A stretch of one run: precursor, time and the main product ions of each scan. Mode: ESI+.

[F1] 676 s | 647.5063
• 234.160 <58>
• 246.155 <58>
• 251.164 <49>
• 288.162 <66>
• 313.175 <85>
• 317.211 <51>
• 319.214 <47>
• 342.216 <100>
• 598.496 <49>
• 645.492 <67>

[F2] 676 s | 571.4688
• 122.096 <10>
• 126.102 <9>
• 239.079 <14>
• 265.173 <9>
• 305.210 <9>
• 353.244 <100>
• 354.246 <60>
• 359.200 <10>
• 569.315 <45>
• 569.425 <21>

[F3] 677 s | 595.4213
• 226.946 <37>
• 282.316 <46>
• 299.122 <31>
• 446.312 <32>
• 525.282 <100>
• 553.450 <32>
• 555.472 <33>
• 556.469 <33>
• 593.326 <52>
• 593.415 <98>

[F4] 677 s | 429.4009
• 149.096 <11>
• 158.963 <11>
• 163.112 <27>
• 165.091 <100>
• 166.095 <15>
• 177.091 <20>
• 191.106 <24>
• 205.122 <30>
• 226.950 <36>
• 303.230 <10>

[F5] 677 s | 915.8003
• 226.953 <2>
• 289.183 <2>
• 469.365 <100>
• 470.366 <32>
• 470.493 <2>
• 471.375 <6>
• 494.567 <7>
• 495.571 <2>
• 538.881 <2>
• 715.448 <2>

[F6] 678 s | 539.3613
• 226.951 <18>
• 399.173 <32>
• 469.366 <100>
• 470.368 <91>
• 471.377 <32>
• 492.548 <33>
• 536.575 <55>
• 536.610 <19>
• 537.342 <38>
• 537.578 <34>

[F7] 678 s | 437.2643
• 137.054 <33>
• 173.078 <32>
• 180.070 <25>
• 352.202 <33>
• 364.272 <24>
• 368.876 <27>
• 371.159 <29>
• 434.205 <47>
• 435.213 <100>
• 435.272 <38>

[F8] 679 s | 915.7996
• 158.964 <2>
• 226.953 <4>
• 467.353 <2>
• 469.364 <100>
• 470.367 <28>
• 471.372 <7>
• 473.354 <1>
• 494.562 <6>
• 495.571 <2>
• 912.609 <2>

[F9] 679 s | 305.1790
• 153.048 <90>
• 158.961 <72>
• 161.131 <70>
• 162.133 <77>
• 217.190 <85>
• 229.038 <100>
• 235.107 <87>
• 254.215 <77>
• 259.205 <72>
• 303.107 <77>

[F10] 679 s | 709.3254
• 107.090 <38>
• 213.124 <44>
• 236.129 <37>
• 275.162 <68>
• 276.166 <50>
• 316.197 <59>
• 340.198 <40>
• 355.187 <78>
• 378.243 <38>
• 707.485 <100>

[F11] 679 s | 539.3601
• 307.263 <23>
• 469.363 <100>
• 470.367 <37>
• 471.364 <19>
• 472.367 <16>
• 536.576 <40>
• 537.339 <14>
• 537.404 <16>
• 537.572 <42>
• 537.612 <27>

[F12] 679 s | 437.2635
• 155.089 <63>
• 184.900 <75>
• 202.910 <78>
• 216.950 <82>
• 242.286 <74>
• 315.199 <63>
• 371.158 <100>
• 434.216 <71>
• 434.303 <70>
• 435.345 <67>

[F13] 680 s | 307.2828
• 95.084 <4>
• 109.101 <4>
• 173.131 <4>
• 186.881 <4>
• 187.153 <4>
• 195.844 <3>
• 205.167 <4>
• 286.021 <4>
• 305.160 <100>
• 305.335 <6>

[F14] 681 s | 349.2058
• 90.937 <36>
• 172.114 <38>
• 202.137 <41>
• 217.155 <39>
• 218.172 <72>
• 267.254 <39>
• 289.095 <36>
• 305.241 <44>
• 347.185 <66>
• 347.253 <100>

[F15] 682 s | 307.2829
• 135.083 <5>
• 135.115 <4>
• 136.079 <4>
• 173.133 <5>
• 179.139 <6>
• 191.146 <4>
• 218.865 <6>
• 304.300 <5>
• 305.158 <100>
• 305.248 <6>

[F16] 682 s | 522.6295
• 121.027 <64>
• 194.004 <54>
• 240.151 <57>
• 254.278 <60>
• 270.316 <100>
• 320.859 <76>
• 456.321 <81>
• 484.334 <54>
• 519.374 <73>
• 519.404 <60>

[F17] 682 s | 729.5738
• 179.068 <22>
• 219.095 <39>
• 220.099 <17>
• 221.117 <19>
• 331.151 <23>
• 401.233 <17>
• 685.428 <18>
• 698.991 <19>
• 726.546 <33>
• 727.455 <100>

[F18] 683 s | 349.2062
• 143.087 <28>
• 174.145 <35>
• 177.088 <30>
• 201.880 <25>
• 223.125 <27>
• 229.143 <27>
• 345.241 <25>
• 347.173 <48>
• 347.224 <28>
• 347.251 <100>

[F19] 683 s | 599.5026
• 282.313 <31>
• 293.210 <33>
• 295.225 <32>
• 343.219 <58>
• 492.543 <83>
• 556.453 <31>
• 596.385 <100>
• 596.629 <41>
• 597.388 <54>
• 597.443 <74>

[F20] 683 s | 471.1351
• 90.979 <14>
• 116.051 <23>
• 129.988 <15>
• 172.116 <53>
• 305.240 <20>
• 329.167 <16>
• 365.348 <15>
• 468.501 <16>
• 469.326 <100>
• 469.370 <90>

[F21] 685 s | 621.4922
• 207.101 <75>
• 208.102 <31>
• 237.145 <46>
• 291.191 <34>
• 315.195 <29>
• 317.207 <100>
• 318.211 <41>
• 581.485 <71>
• 583.493 <40>
• 619.437 <85>

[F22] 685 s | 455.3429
• 128.141 <27>
• 217.099 <28>
• 229.269 <25>
• 233.161 <33>
• 275.112 <33>
• 317.921 <29>
• 414.261 <41>
• 452.516 <100>
• 452.796 <26>
• 453.522 <40>

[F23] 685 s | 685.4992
• 275.160 <20>
• 329.171 <16>
• 358.207 <18>
• 360.229 <25>
• 361.234 <24>
• 649.480 <78>
• 650.488 <44>
• 651.486 <15>
• 683.435 <100>
• 685.507 <26>

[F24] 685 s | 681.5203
• 235.129 <57>
• 319.225 <27>
• 345.240 <87>
• 346.244 <59>
• 359.214 <54>
• 360.228 <33>
• 649.479 <100>
• 650.477 <45>
• 678.494 <32>
• 679.458 <45>

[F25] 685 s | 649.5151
• 191.099 <17>
• 226.952 <16>
• 265.185 <18>
• 279.149 <29>
• 307.182 <20>
• 342.218 <24>
• 607.430 <17>
• 609.501 <24>
• 647.358 <16>
• 647.466 <100>

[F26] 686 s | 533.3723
• 180.144 <40>
• 191.103 <66>
• 226.952 <77>
• 235.125 <58>
• 277.182 <36>
• 377.186 <42>
• 398.395 <38>
• 531.348 <100>
• 531.387 <72>
• 531.464 <39>

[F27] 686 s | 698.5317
• 226.952 <100>
• 235.128 <84>
• 273.148 <61>
• 275.154 <80>
• 301.183 <63>
• 305.244 <55>
• 359.218 <95>
• 430.918 <72>
• 657.505 <62>
• 696.514 <55>

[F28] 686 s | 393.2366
• 145.104 <42>
• 149.023 <39>
• 226.951 <72>
• 235.137 <39>
• 243.942 <72>
• 245.128 <46>
• 249.107 <50>
• 255.759 <51>
• 326.997 <39>
• 391.196 <100>

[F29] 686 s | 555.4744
• 260.208 <10>
• 279.233 <16>
• 327.227 <100>
• 328.232 <38>
• 488.397 <10>
• 534.998 <10>
• 552.353 <16>
• 553.410 <39>
• 553.616 <21>
• 553.879 <11>

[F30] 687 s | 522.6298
• 177.096 <65>
• 226.248 <64>
• 254.283 <95>
• 275.197 <58>
• 284.290 <89>
• 326.059 <58>
• 455.314 <71>
• 464.513 <71>
• 465.534 <100>
• 492.561 <79>

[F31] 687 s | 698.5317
• 226.951 <100>
• 289.177 <57>
• 315.188 <49>
• 329.200 <56>
• 359.218 <46>
• 430.911 <71>
• 566.889 <91>
• 631.442 <47>
• 657.507 <54>
• 696.510 <77>

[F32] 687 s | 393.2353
• 128.067 <42>
• 172.114 <90>
• 204.085 <48>
• 226.948 <80>
• 239.087 <40>
• 324.125 <53>
• 349.187 <48>
• 378.341 <74>
• 391.178 <54>
• 391.284 <100>

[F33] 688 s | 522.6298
• 254.281 <71>
• 270.278 <74>
• 270.317 <79>
• 317.907 <71>
• 371.176 <73>
• 386.173 <66>
• 465.520 <100>
• 519.853 <70>
• 520.417 <99>
• 520.590 <78>

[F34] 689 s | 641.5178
• 207.100 <25>
• 343.220 <21>
• 401.224 <18>
• 515.380 <18>
• 516.365 <17>
• 555.403 <26>
• 571.435 <21>
• 623.457 <18>
• 639.408 <100>
• 639.457 <71>

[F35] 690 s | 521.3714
• 235.130 <100>
• 239.076 <58>
• 349.261 <46>
• 385.315 <86>
• 455.317 <88>
• 518.379 <44>
• 518.566 <60>
• 519.336 <81>
• 519.383 <61>
• 519.431 <68>

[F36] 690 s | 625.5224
• 91.072 <18>
• 282.317 <20>
• 305.297 <18>
• 319.225 <37>
• 520.570 <21>
• 581.482 <39>
• 622.455 <57>
• 623.368 <41>
• 623.461 <100>
• 623.516 <38>

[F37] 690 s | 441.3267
• 171.120 <51>
• 273.164 <56>
• 371.166 <55>
• 371.244 <55>
• 438.249 <53>
• 438.343 <52>
• 438.511 <86>
• 439.140 <92>
• 439.277 <100>
• 439.511 <69>

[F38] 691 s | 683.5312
• 234.151 <38>
• 275.159 <55>
• 290.186 <43>
• 291.154 <61>
• 315.192 <55>
• 345.238 <49>
• 359.213 <36>
• 362.238 <50>
• 363.249 <34>
• 681.502 <100>

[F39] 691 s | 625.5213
• 319.223 <21>
• 399.222 <14>
• 581.483 <28>
• 583.476 <29>
• 621.917 <16>
• 622.449 <27>
• 623.375 <23>
• 623.418 <19>
• 623.463 <100>
• 623.519 <27>

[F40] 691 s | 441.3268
• 173.076 <52>
• 187.107 <43>
• 203.179 <45>
• 295.341 <51>
• 315.156 <50>
• 353.248 <55>
• 357.132 <53>
• 438.238 <65>
• 439.244 <42>
• 439.324 <100>

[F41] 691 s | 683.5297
• 150.130 <43>
• 226.950 <55>
• 249.143 <52>
• 275.163 <54>
• 291.159 <46>
• 315.190 <44>
• 331.182 <45>
• 345.239 <43>
• 361.231 <100>
• 681.498 <100>

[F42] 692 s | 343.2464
• 254.183 <37>
• 275.118 <39>
• 277.172 <39>
• 314.866 <37>
• 325.265 <42>
• 326.193 <53>
• 327.195 <53>
• 341.206 <100>
• 341.267 <92>
• 341.386 <42>

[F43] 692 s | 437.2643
• 140.142 <96>
• 150.126 <72>
• 216.928 <100>
• 231.998 <94>
• 300.973 <100>
• 301.149 <85>
• 357.152 <66>
• 370.180 <87>
• 395.394 <66>
• 435.225 <91>

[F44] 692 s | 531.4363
• 191.105 <100>
• 209.113 <47>
• 226.950 <49>
• 253.104 <99>
• 425.120 <21>
• 528.555 <30>
• 529.303 <28>
• 529.443 <33>
• 529.552 <33>
• 529.818 <23>

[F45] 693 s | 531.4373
• 191.102 <100>
• 226.950 <44>
• 253.105 <47>
• 254.110 <29>
• 362.930 <54>
• 417.221 <26>
• 528.555 <36>
• 529.320 <26>
• 529.414 <33>
• 529.560 <29>

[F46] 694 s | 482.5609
• 148.935 <35>
• 226.950 <58>
• 233.118 <40>
• 254.282 <77>
• 255.288 <61>
• 283.318 <59>
• 416.372 <35>
• 441.299 <100>
• 442.300 <88>
• 480.538 <83>

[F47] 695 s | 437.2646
• 129.096 <44>
• 156.141 <61>
• 216.926 <54>
• 286.704 <47>
• 352.400 <56>
• 375.197 <44>
• 376.768 <59>
• 435.233 <73>
• 435.350 <100>
• 435.705 <49>

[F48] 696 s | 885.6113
• 226.952 <77>
• 243.943 <56>
• 270.971 <40>
• 441.293 <41>
• 494.571 <49>
• 566.886 <41>
• 825.534 <50>
• 881.612 <54>
• 883.582 <100>
• 883.638 <51>

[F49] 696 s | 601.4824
• 158.964 <50>
• 226.953 <48>
• 294.934 <37>
• 316.220 <32>
• 343.220 <32>
• 373.232 <100>
• 374.232 <40>
• 598.448 <70>
• 599.402 <45>
• 599.469 <86>

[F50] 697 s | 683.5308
• 234.158 <68>
• 235.131 <55>
• 249.145 <67>
• 275.161 <66>
• 291.154 <100>
• 329.172 <50>
• 345.238 <48>
• 360.227 <51>
• 361.232 <63>
• 363.243 <43>

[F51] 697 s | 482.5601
• 205.081 <100>
• 246.114 <13>
• 254.145 <13>
• 254.287 <13>
• 259.282 <11>
• 289.187 <12>
• 441.131 <11>
• 441.298 <77>
• 442.302 <14>
• 480.535 <15>

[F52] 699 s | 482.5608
• 205.082 <100>
• 205.116 <16>
• 206.086 <37>
• 243.946 <17>
• 254.282 <33>
• 314.133 <14>
• 367.143 <15>
• 397.173 <19>
• 441.295 <97>
• 442.298 <31>

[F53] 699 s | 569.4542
• 158.962 <63>
• 226.950 <100>
• 294.933 <87>
• 341.214 <83>
• 344.225 <80>
• 362.929 <65>
• 520.589 <53>
• 523.566 <88>
• 566.421 <46>
• 566.621 <87>

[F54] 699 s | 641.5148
• 207.098 <15>
• 223.130 <15>
• 226.951 <19>
• 283.263 <20>
• 305.251 <14>
• 335.224 <15>
• 359.222 <20>
• 638.423 <15>
• 639.406 <100>
• 639.449 <53>

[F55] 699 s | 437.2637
• 149.020 <98>
• 206.081 <87>
• 243.228 <75>
• 298.964 <77>
• 333.148 <79>
• 371.169 <87>
• 372.189 <100>
• 397.023 <87>
• 434.709 <91>
• 435.299 <80>

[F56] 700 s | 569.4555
• 149.130 <25>
• 158.963 <43>
• 226.952 <66>
• 282.310 <32>
• 294.942 <33>
• 343.222 <29>
• 362.923 <100>
• 430.916 <44>
• 566.620 <42>
• 567.626 <31>

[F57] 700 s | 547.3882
• 122.096 <38>
• 151.115 <34>
• 272.192 <34>
• 277.965 <34>
• 467.349 <38>
• 513.291 <35>
• 544.401 <46>
• 544.541 <100>
• 545.345 <44>
• 545.400 <60>

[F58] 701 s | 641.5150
• 207.098 <16>
• 247.133 <20>
• 283.258 <19>
• 304.274 <17>
• 311.294 <23>
• 337.228 <19>
• 359.220 <21>
• 638.608 <16>
• 639.408 <100>
• 639.682 <19>

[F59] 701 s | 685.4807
• 235.128 <66>
• 236.134 <14>
• 289.174 <26>
• 291.155 <16>
• 329.170 <26>
• 330.176 <17>
• 359.218 <36>
• 360.223 <27>
• 361.234 <15>
• 683.433 <100>

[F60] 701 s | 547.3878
• 111.036 <26>
• 130.159 <25>
• 314.323 <26>
• 331.257 <62>
• 332.262 <35>
• 481.258 <31>
• 482.258 <27>
• 544.541 <100>
• 545.410 <44>
• 545.539 <72>

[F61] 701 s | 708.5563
• 315.192 <19>
• 439.203 <28>
• 495.266 <100>
• 496.269 <48>
• 497.274 <18>
• 551.326 <60>
• 552.331 <37>
• 607.388 <22>
• 663.453 <70>
• 664.462 <56>

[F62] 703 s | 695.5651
• 226.951 <11>
• 345.238 <100>
• 346.246 <29>
• 362.930 <11>
• 495.260 <19>
• 625.480 <13>
• 663.457 <29>
• 664.453 <15>
• 693.470 <16>
• 693.505 <18>

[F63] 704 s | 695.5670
• 291.192 <22>
• 345.240 <100>
• 346.244 <25>
• 439.202 <14>
• 495.266 <22>
• 551.331 <12>
• 553.338 <13>
• 652.472 <12>
• 663.458 <20>
• 693.468 <10>

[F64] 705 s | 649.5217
• 226.951 <98>
• 275.157 <100>
• 276.167 <46>
• 337.190 <38>
• 362.923 <55>
• 379.912 <45>
• 447.902 <41>
• 511.336 <63>
• 611.523 <41>
• 647.447 <46>

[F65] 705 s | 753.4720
• 226.948 <5>
• 259.141 <5>
• 311.943 <5>
• 362.949 <5>
• 685.435 <100>
• 686.438 <35>
• 687.460 <12>
• 689.014 <5>
• 749.535 <5>
• 751.518 <7>

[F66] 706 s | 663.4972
• 226.948 <9>
• 383.142 <21>
• 439.200 <69>
• 440.210 <22>
• 495.264 <100>
• 496.269 <35>
• 551.332 <19>
• 552.339 <12>
• 607.391 <42>
• 609.391 <9>

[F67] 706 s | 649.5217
• 107.965 <15>
• 145.099 <14>
• 243.940 <16>
• 275.162 <100>
• 447.903 <30>
• 511.330 <16>
• 562.878 <14>
• 609.504 <17>
• 646.469 <30>
• 647.465 <44>

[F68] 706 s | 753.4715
• 221.119 <7>
• 253.081 <7>
• 362.935 <7>
• 419.746 <8>
• 584.262 <8>
• 615.460 <10>
• 685.434 <100>
• 686.433 <48>
• 686.509 <9>
• 687.439 <16>

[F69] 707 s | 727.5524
• 685.436 <100>
• 686.438 <49>
• 687.441 <11>
• 688.442 <2>

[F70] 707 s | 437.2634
• 184.893 <51>
• 214.958 <41>
• 232.988 <62>
• 301.971 <48>
• 303.148 <41>
• 371.159 <100>
• 395.161 <54>
• 434.709 <57>
• 435.153 <52>
• 435.219 <46>

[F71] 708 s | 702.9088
• 158.963 <26>
• 226.951 <57>
• 235.127 <39>
• 430.911 <72>
• 439.202 <27>
• 495.266 <100>
• 551.328 <47>
• 607.385 <42>
• 663.450 <65>
• 701.402 <61>

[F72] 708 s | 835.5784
• 158.965 <8>
• 173.078 <100>
• 174.082 <7>
• 176.143 <7>
• 177.140 <7>
• 226.950 <26>
• 498.897 <7>
• 566.889 <8>
• 634.878 <10>
• 835.580 <8>

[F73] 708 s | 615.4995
• 234.158 <61>
• 243.942 <47>
• 275.163 <41>
• 359.216 <69>
• 547.350 <46>
• 595.440 <36>
• 611.404 <37>
• 613.340 <100>
• 613.445 <91>
• 613.570 <45>

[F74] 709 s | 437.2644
• 139.036 <42>
• 220.077 <35>
• 250.145 <39>
• 301.975 <42>
• 321.854 <39>
• 371.164 <100>
• 373.261 <36>
• 421.251 <47>
• 434.261 <39>
• 435.195 <35>

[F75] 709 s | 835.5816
• 173.078 <100>
• 174.081 <12>
• 226.950 <49>
• 430.911 <25>
• 498.896 <13>
• 566.889 <27>
• 685.449 <16>
• 702.865 <17>
• 771.499 <14>
• 833.635 <12>

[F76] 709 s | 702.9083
• 158.963 <57>
• 226.949 <74>
• 235.130 <41>
• 362.922 <34>
• 430.914 <100>
• 495.260 <88>
• 551.327 <43>
• 566.884 <42>
• 663.452 <41>
• 701.407 <57>

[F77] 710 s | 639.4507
• 207.102 <79>
• 213.113 <57>
• 283.324 <66>
• 359.220 <92>
• 360.224 <66>
• 485.389 <65>
• 525.390 <55>
• 555.405 <90>
• 569.310 <75>
• 570.302 <100>

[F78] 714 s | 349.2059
• 103.035 <43>
• 103.090 <28>
• 176.113 <31>
• 218.175 <32>
• 224.098 <33>
• 290.128 <44>
• 306.083 <29>
• 347.163 <75>
• 347.218 <78>
• 347.258 <100>

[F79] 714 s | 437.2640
• 149.023 <59>
• 172.108 <47>
• 184.887 <50>
• 286.307 <45>
• 299.012 <50>
• 351.123 <52>
• 370.242 <52>
• 371.165 <100>
• 372.170 <45>
• 434.249 <45>

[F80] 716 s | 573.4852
• 210.134 <9>
• 273.178 <8>
• 299.197 <13>
• 315.192 <20>
• 343.223 <23>
• 344.227 <19>
• 570.313 <14>
• 570.351 <17>
• 571.435 <100>
• 571.518 <9>

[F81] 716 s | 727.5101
• 194.099 <5>
• 214.154 <4>
• 291.115 <5>
• 385.232 <4>
• 685.435 <100>
• 686.442 <54>
• 687.438 <13>
• 706.920 <4>
• 725.582 <5>
• 727.505 <23>

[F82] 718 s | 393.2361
• 158.966 <69>
• 172.116 <58>
• 189.088 <50>
• 226.947 <100>
• 228.956 <57>
• 260.177 <57>
• 319.197 <52>
• 383.468 <55>
• 391.199 <49>
• 391.329 <56>

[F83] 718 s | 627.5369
• 207.104 <25>
• 319.225 <28>
• 320.226 <29>
• 321.236 <27>
• 624.376 <24>
• 624.475 <29>
• 624.659 <31>
• 625.390 <48>
• 625.479 <100>
• 625.675 <34>

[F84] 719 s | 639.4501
• 207.096 <78>
• 283.260 <100>
• 311.286 <59>
• 315.196 <64>
• 331.189 <59>
• 598.487 <59>
• 625.477 <73>
• 637.414 <64>
• 637.466 <56>
• 637.515 <62>

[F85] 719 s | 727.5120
• 303.194 <6>
• 331.157 <8>
• 403.247 <8>
• 475.228 <7>
• 523.421 <6>
• 683.506 <6>
• 685.435 <100>
• 686.436 <57>
• 687.442 <7>
• 725.456 <7>

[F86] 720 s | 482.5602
• 168.148 <31>
• 254.285 <100>
• 343.123 <33>
• 350.997 <28>
• 358.422 <34>
• 374.165 <31>
• 441.297 <86>
• 442.301 <81>
• 464.520 <45>
• 480.538 <33>

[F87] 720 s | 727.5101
• 226.955 <12>
• 319.150 <8>
• 331.146 <14>
• 685.434 <100>
• 685.530 <17>
• 686.438 <66>
• 687.439 <18>
• 724.505 <9>
• 725.513 <9>
• 725.582 <9>

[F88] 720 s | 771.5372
• 158.959 <27>
• 226.950 <100>
• 309.158 <22>
• 362.926 <35>
• 363.947 <24>
• 430.913 <28>
• 461.326 <28>
• 498.911 <27>
• 566.887 <34>
• 634.868 <22>

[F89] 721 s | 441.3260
• 171.113 <46>
• 173.078 <55>
• 200.959 <43>
• 265.956 <43>
• 315.156 <67>
• 341.209 <42>
• 372.097 <42>
• 395.240 <45>
• 438.237 <100>
• 439.242 <91>

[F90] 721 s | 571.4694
• 205.079 <25>
• 210.114 <18>
• 233.006 <23>
• 261.063 <28>
• 315.187 <23>
• 343.219 <35>
• 466.544 <21>
• 527.408 <21>
• 569.315 <100>
• 569.582 <30>

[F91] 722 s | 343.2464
• 119.085 <44>
• 130.161 <42>
• 296.296 <39>
• 323.162 <42>
• 326.171 <33>
• 327.191 <49>
• 341.214 <72>
• 341.270 <100>

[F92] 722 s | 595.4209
• 254.287 <40>
• 343.230 <25>
• 480.963 <24>
• 525.290 <45>
• 526.287 <26>
• 553.444 <26>
• 592.445 <26>
• 593.323 <24>
• 593.646 <22>
• 595.429 <100>

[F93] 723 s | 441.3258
• 136.112 <56>
• 271.870 <48>
• 371.161 <87>
• 372.965 <50>
• 373.200 <49>
• 400.269 <50>
• 422.368 <49>
• 439.169 <48>
• 439.237 <100>
• 439.719 <63>

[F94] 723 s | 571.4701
• 119.087 <22>
• 207.219 <22>
• 299.203 <20>
• 301.163 <20>
• 432.927 <24>
• 567.846 <22>
• 568.434 <35>
• 568.611 <28>
• 569.317 <100>
• 569.407 <27>

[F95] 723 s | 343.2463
• 130.158 <48>
• 209.036 <46>
• 220.952 <41>
• 273.064 <35>
• 273.191 <47>
• 275.168 <34>
• 287.136 <33>
• 340.395 <35>
• 341.210 <70>
• 341.262 <100>

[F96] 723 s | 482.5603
• 158.969 <28>
• 172.046 <20>
• 221.109 <19>
• 254.281 <28>
• 255.286 <21>
• 265.954 <21>
• 294.948 <19>
• 441.297 <100>
• 444.137 <18>
• 464.511 <24>

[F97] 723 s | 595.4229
• 226.952 <14>
• 282.318 <27>
• 313.170 <15>
• 328.219 <14>
• 371.255 <14>
• 525.289 <17>
• 553.465 <16>
• 592.456 <18>
• 593.648 <19>
• 595.430 <100>

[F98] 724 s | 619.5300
• 110.035 <15>
• 235.130 <100>
• 291.193 <26>
• 293.210 <21>
• 341.280 <14>
• 389.265 <14>
• 475.412 <13>
• 616.352 <16>
• 616.465 <32>
• 617.474 <53>

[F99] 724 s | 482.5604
• 268.302 <30>
• 307.212 <30>
• 352.396 <30>
• 441.302 <100>
• 442.297 <57>
• 442.340 <40>
• 464.515 <36>
• 465.525 <33>
• 480.506 <40>
• 480.544 <43>

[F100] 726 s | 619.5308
• 123.039 <13>
• 235.130 <100>
• 236.132 <27>
• 291.195 <24>
• 292.197 <13>
• 293.207 <19>
• 475.412 <24>
• 573.486 <17>
• 616.458 <25>
• 617.469 <28>

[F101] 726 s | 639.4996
• 226.949 <33>
• 287.166 <43>
• 311.292 <32>
• 315.192 <32>
• 317.207 <30>
• 335.216 <100>
• 569.314 <30>
• 571.435 <37>
• 637.460 <57>
• 637.651 <30>

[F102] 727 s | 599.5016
• 158.965 <30>
• 226.951 <75>
• 327.230 <30>
• 343.222 <100>
• 344.238 <33>
• 362.930 <28>
• 596.388 <74>
• 596.427 <40>
• 596.615 <36>
• 597.447 <96>

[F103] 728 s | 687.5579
• 235.129 <42>
• 249.147 <26>
• 289.175 <20>
• 331.189 <21>
• 347.261 <21>
• 359.220 <35>
• 360.227 <55>
• 684.436 <50>
• 685.433 <100>
• 685.514 <29>

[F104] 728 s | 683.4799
• 191.102 <65>
• 226.951 <82>
• 235.129 <95>
• 249.146 <77>
• 289.176 <77>
• 291.157 <80>
• 347.254 <85>
• 359.217 <86>
• 360.228 <77>
• 361.233 <100>

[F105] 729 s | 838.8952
• 217.101 <17>
• 226.951 <100>
• 294.938 <23>
• 362.927 <31>
• 405.421 <16>
• 566.895 <46>
• 702.862 <30>
• 721.545 <17>
• 834.629 <17>
• 835.574 <18>

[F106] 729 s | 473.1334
• 111.043 <15>
• 172.114 <32>
• 226.948 <32>
• 265.952 <26>
• 316.160 <17>
• 405.121 <14>
• 441.258 <14>
• 471.104 <100>
• 471.275 <17>
• 471.340 <24>

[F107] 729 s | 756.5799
• 150.131 <48>
• 226.951 <100>
• 243.020 <46>
• 344.252 <44>
• 362.915 <61>
• 430.921 <71>
• 620.493 <48>
• 647.456 <51>
• 711.950 <49>
• 754.502 <61>

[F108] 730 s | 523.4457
• 245.113 <100>
• 246.113 <16>
• 270.311 <16>
• 385.185 <18>
• 387.293 <15>
• 447.090 <18>
• 456.319 <16>
• 458.967 <16>
• 520.287 <18>
• 520.595 <32>

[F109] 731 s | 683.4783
• 150.127 <52>
• 208.145 <62>
• 235.133 <99>
• 236.131 <52>
• 263.168 <59>
• 289.177 <50>
• 291.152 <100>
• 347.254 <67>
• 359.222 <72>
• 360.221 <49>

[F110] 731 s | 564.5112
• 131.089 <32>
• 158.964 <56>
• 226.950 <97>
• 282.318 <36>
• 294.938 <36>
• 362.925 <100>
• 430.914 <74>
• 510.554 <37>
• 562.320 <46>
• 562.853 <31>

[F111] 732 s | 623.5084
• 235.129 <100>
• 305.247 <63>
• 319.231 <50>
• 337.236 <56>
• 345.246 <81>
• 523.795 <62>
• 620.405 <56>
• 620.490 <56>
• 621.436 <95>
• 621.914 <52>

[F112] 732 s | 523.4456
• 133.090 <35>
• 150.128 <38>
• 228.099 <36>
• 245.114 <84>
• 246.121 <57>
• 327.228 <100>
• 520.357 <40>
• 520.481 <41>
• 520.580 <36>
• 521.572 <37>

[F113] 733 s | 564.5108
• 158.965 <44>
• 226.951 <100>
• 282.314 <20>
• 285.293 <23>
• 294.939 <20>
• 362.923 <46>
• 430.914 <50>
• 510.556 <23>
• 522.568 <27>
• 561.401 <22>

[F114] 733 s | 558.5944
• 119.083 <80>
• 130.163 <89>
• 226.953 <75>
• 289.167 <69>
• 308.326 <81>
• 362.935 <77>
• 492.302 <80>
• 555.310 <88>
• 556.025 <81>
• 556.574 <100>

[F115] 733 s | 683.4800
• 150.127 <78>
• 194.129 <97>
• 226.951 <78>
• 243.944 <77>
• 275.162 <100>
• 359.219 <83>
• 360.225 <65>
• 401.249 <59>
• 615.454 <82>
• 681.387 <62>

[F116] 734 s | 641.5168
• 247.126 <22>
• 283.259 <16>
• 316.199 <16>
• 335.215 <24>
• 337.233 <27>
• 359.219 <20>
• 371.157 <17>
• 599.492 <22>
• 638.535 <16>
• 639.408 <100>

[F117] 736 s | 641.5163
• 247.127 <17>
• 277.218 <12>
• 283.260 <13>
• 317.210 <14>
• 335.216 <16>
• 359.217 <12>
• 469.367 <12>
• 581.458 <16>
• 597.479 <17>
• 639.406 <100>

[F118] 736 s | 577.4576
• 226.949 <13>
• 256.263 <14>
• 257.277 <10>
• 441.296 <16>
• 492.543 <18>
• 536.571 <37>
• 546.349 <11>
• 550.655 <11>
• 574.452 <15>
• 575.426 <100>

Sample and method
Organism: Cyanobacteria
Instrument: maXis
Preparation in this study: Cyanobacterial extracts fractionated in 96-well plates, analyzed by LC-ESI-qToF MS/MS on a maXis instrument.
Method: LC-ESI-qToF MS/MS, maXis
Dataset: Cyanobacteria
Accession: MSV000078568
